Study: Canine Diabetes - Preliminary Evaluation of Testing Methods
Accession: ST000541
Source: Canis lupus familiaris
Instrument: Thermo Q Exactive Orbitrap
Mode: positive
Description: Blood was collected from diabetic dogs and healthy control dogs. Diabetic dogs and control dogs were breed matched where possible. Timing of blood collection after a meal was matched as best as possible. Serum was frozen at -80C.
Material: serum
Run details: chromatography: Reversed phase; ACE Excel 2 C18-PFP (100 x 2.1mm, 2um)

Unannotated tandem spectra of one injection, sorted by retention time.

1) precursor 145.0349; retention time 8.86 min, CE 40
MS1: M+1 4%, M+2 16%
62.9293;0.24 78.9969;0.07 84.9597;0.15 97.0077;0.30 99.0032;0.04 102.9703;0.04 121.9660;0.31 122.0192;1.00

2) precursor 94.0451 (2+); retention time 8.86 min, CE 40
59.5213;0.19 68.5265;0.15 71.0291;1.00 71.5297;0.11 72.0280;0.07 80.0343;0.48 80.5350;0.08 82.5371;0.06 100.0242;0.04

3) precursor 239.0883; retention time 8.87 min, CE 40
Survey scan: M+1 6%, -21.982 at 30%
92.0817;0.14 92.8800;0.10 120.0807;0.15 239.0883;1.00

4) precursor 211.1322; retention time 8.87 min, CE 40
56.9652;0.21 74.9299;0.20 88.0538;0.23 88.9528;1.00 93.8624;0.20 119.0603;0.34

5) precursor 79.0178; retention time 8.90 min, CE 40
56.9651;1.00 58.9634;0.11 59.6521;0.11 60.0446;0.15 67.5100;0.40 76.5151;0.53

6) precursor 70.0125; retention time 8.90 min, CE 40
69.0449;1.00 70.0290;0.06 70.0401;0.03 70.0483;0.06 70.0651;0.15

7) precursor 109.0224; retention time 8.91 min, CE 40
72.9369;0.04 77.9986;0.05 86.0065;0.11 87.0040;1.00 96.0094;0.24

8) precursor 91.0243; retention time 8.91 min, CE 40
56.9651;1.00 67.5100;0.24 76.5151;0.50 85.5206;0.05 88.0228;0.04

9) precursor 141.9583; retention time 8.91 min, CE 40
56.9651;0.49 79.0177;0.73 88.0232;1.00 97.0076;0.06 120.0235;0.07

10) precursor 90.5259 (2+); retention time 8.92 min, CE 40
52.6728;0.06 54.2139;0.05 56.9651;1.00 65.5005;0.05 67.5100;0.41 76.5151;0.58 78.6873;0.06 85.5207;0.06 88.0229;0.06 100.5011;0.06 130.4871;0.06 163.3378;0.06 178.2788;0.06

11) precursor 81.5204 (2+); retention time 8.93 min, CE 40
50.8831;0.10 52.6196;0.09 54.0340;0.14 56.9651;1.00 59.8210;0.09 62.1379;0.10 67.5100;0.22 76.5151;0.60 98.3833;0.09

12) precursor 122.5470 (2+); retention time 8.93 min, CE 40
56.9651;0.97 58.5048;0.12 67.5100;0.46 70.0126;0.10 76.5151;0.43 79.0179;1.00 85.5206;0.05 88.0232;1.00 88.5250;0.04 90.5259;0.05 97.0285;0.08 99.5309;0.04

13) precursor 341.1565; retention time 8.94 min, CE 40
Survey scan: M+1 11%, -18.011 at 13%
51.4752;0.25 55.7290;0.24 58.9492;0.27 74.6491;0.25 341.1573;1.00

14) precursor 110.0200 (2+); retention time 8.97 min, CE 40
72.9370;0.05 77.9988;0.04 87.0040;1.00 87.5058;0.06 96.0095;0.28 97.0095;0.04 98.5122;0.05 113.9634;0.30 131.9740;0.21

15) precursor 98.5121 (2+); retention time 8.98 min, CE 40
54.4622;0.09 56.9651;0.93 57.0451;0.14 57.5608;0.09 67.5100;0.10 68.0821;0.08 72.0445;0.14 76.5154;0.39 79.0180;0.10 87.0040;1.00 91.5462;0.10 92.0828;0.09 96.0092;0.24 96.7402;0.10 113.9636;0.62 131.9741;0.43

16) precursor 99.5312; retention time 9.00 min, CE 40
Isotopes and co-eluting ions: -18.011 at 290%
50.4995;0.19 56.9650;1.00 76.5151;0.44

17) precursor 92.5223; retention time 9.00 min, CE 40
50.0426;0.39 60.9580;1.00 75.9315;0.41 77.0226;0.41

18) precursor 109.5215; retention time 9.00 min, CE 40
72.9370;0.07 86.0065;0.06 87.0040;1.00 96.0095;0.23

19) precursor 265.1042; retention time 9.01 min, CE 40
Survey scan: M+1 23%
53.7850;1.00 105.0628;0.85 105.6300;0.85 120.5942;0.90 182.9570;0.91

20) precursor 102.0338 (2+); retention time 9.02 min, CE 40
56.9651;1.00 58.5048;0.10 60.0448;0.13 61.0398;0.06 67.5100;0.48 70.0125;0.05 76.5151;0.44 79.0179;0.29 85.5206;0.05 88.0233;0.28

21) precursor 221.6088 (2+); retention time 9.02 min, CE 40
51.8338;0.27 56.9651;1.00 59.3703;0.29 71.0662;0.24 85.6637;0.26 87.2768;0.27 93.7719;0.25 99.4185;0.30 130.6545;0.27 169.9375;0.35 171.4281;0.30 183.0863;0.30 192.0910;0.43 201.0951;0.33 255.8094;0.27

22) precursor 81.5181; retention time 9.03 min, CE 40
56.9651;1.00 59.5213;0.06 67.5100;0.24 76.5153;0.39

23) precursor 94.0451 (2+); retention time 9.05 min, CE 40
59.5214;0.21 68.5265;0.14 71.0291;1.00 71.5298;0.15 72.0280;0.07 80.0344;0.50 80.5348;0.07 81.0332;0.05 82.5372;0.08 100.0243;0.05

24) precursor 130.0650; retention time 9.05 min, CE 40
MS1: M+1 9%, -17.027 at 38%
72.9372;0.05 77.9988;0.05 87.0040;1.00 96.0095;0.22 113.9635;0.21 130.0651;0.43

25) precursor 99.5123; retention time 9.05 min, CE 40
56.9651;1.00 83.0128;0.26 87.0044;0.18

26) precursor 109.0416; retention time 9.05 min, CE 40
72.9370;0.05 77.9987;0.05 86.0065;0.12 87.0040;1.00 96.0095;0.24

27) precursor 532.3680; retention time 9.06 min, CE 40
153.8917;0.78 286.7473;0.91 386.2989;0.80 436.9848;0.82 438.8750;1.00

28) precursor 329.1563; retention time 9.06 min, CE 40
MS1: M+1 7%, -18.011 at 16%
255.1187;0.20 281.7742;0.15 329.1567;1.00

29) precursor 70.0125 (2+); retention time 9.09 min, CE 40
53.1223;0.92 53.5655;0.94 54.4841;0.95 62.3273;0.89 73.4587;0.84 75.1056;0.95 92.9891;1.00 116.0865;0.91

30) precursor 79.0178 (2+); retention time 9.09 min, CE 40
54.0045;0.15 56.9650;1.00 60.0444;0.77 67.3343;0.15 67.5098;0.36 72.4119;0.15 74.3804;0.15 76.5151;0.19 99.8593;0.16 108.3184;0.19 110.0180;0.16
